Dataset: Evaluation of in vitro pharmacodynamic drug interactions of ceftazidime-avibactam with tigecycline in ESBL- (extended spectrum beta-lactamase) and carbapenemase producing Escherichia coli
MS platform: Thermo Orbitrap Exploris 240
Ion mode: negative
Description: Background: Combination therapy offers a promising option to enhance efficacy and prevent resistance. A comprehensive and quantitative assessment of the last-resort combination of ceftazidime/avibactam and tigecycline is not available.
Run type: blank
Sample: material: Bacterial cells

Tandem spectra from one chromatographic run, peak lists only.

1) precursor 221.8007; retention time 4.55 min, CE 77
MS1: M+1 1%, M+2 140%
123.902:1000
221.800:164

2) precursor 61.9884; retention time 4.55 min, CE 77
45.994:82
61.988:1000

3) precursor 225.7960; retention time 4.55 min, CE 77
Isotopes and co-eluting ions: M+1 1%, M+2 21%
123.902:221
125.900:1000
127.897:256
225.796:173

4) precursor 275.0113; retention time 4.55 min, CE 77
55.680:372
84.876:388
106.042:1000
108.427:389
172.439:314
184.167:383

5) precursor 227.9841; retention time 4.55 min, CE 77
72.892:54
106.041:1000
125.900:664
127.897:782
193.903:49

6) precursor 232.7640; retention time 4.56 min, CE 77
132.868:740
134.866:1000
232.764:103

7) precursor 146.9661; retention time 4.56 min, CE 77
61.988:1000

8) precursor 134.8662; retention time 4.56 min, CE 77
134.866:1000
134.887:7
134.892:6

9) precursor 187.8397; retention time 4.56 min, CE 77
45.302:80
46.974:78
54.811:73
61.104:78
74.191:94
95.081:88
123.902:1000

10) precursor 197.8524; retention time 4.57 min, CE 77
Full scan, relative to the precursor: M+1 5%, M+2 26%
61.988:1000

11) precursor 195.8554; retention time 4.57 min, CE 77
44.703:44
45.994:69
47.826:44
61.988:1000
117.013:40
117.413:44

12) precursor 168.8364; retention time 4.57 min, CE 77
57.223:149
63.192:143
78.117:144
94.279:137
168.837:1000

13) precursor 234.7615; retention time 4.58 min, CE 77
132.868:181
134.866:1000
136.863:493
234.762:125

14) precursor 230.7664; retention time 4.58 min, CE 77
132.868:1000
230.767:47

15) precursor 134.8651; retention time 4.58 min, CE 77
134.839:8
134.866:1000

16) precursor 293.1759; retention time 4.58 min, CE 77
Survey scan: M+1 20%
71.014:84
89.047:43
106.042:128
123.903:50
155.859:56
192.115:50
220.147:489
221.155:1000
236.105:545
274.880:109
293.178:58

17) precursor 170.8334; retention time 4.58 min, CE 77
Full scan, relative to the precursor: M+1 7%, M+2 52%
112.120:139
129.838:148
170.834:1000

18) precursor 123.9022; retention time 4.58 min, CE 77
41.015:112
43.008:41
82.030:47
82.041:37
123.902:1000

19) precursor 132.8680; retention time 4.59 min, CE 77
65.015:6
132.868:1000

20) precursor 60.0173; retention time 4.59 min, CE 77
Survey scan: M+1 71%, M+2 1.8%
60.017:1000

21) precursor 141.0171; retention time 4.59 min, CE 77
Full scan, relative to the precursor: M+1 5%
59.014:1000

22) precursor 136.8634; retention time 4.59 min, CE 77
43.398:10
59.014:73
92.977:31
93.460:11
136.863:1000

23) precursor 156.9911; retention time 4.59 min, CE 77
59.014:1000
112.923:779
114.052:111
130.041:192

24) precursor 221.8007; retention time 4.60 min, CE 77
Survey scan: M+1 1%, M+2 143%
123.902:1000
221.801:180

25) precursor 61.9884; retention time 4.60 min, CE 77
45.994:73
61.988:1000

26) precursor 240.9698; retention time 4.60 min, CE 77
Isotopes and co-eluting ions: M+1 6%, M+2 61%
59.014:1000

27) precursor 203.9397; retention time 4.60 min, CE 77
106.041:1000
123.902:82
125.900:154
203.939:165

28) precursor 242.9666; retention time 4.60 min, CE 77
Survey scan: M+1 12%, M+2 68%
52.234:65
58.559:69
59.014:1000
76.902:71
94.911:66
125.785:63
128.643:80
209.515:72

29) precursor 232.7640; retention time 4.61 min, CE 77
132.868:767
134.866:1000
232.764:107

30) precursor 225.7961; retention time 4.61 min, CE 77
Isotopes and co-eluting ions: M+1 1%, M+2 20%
123.902:249
125.900:1000
127.897:250
225.796:186

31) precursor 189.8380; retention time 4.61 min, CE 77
44.061:96
84.237:99
123.903:497
125.900:1000
173.315:90

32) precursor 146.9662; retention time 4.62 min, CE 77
45.994:44
61.988:1000

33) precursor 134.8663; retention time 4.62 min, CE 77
134.866:1000

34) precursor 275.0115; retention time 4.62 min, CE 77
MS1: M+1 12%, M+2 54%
73.952:122
79.232:123
84.767:101
106.041:1000
191.260:101

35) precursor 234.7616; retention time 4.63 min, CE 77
132.868:161
134.866:1000
136.863:443
234.762:91

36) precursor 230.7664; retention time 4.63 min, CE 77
132.868:1000
230.767:60

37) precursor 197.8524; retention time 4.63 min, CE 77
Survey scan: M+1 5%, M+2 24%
61.988:1000

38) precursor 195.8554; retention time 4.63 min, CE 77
45.994:45
49.615:40
61.988:1000

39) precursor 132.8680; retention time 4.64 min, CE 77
65.015:5
132.868:1000

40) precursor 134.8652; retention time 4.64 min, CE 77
134.838:6
134.866:1000
134.893:6
134.908:6
135.045:7
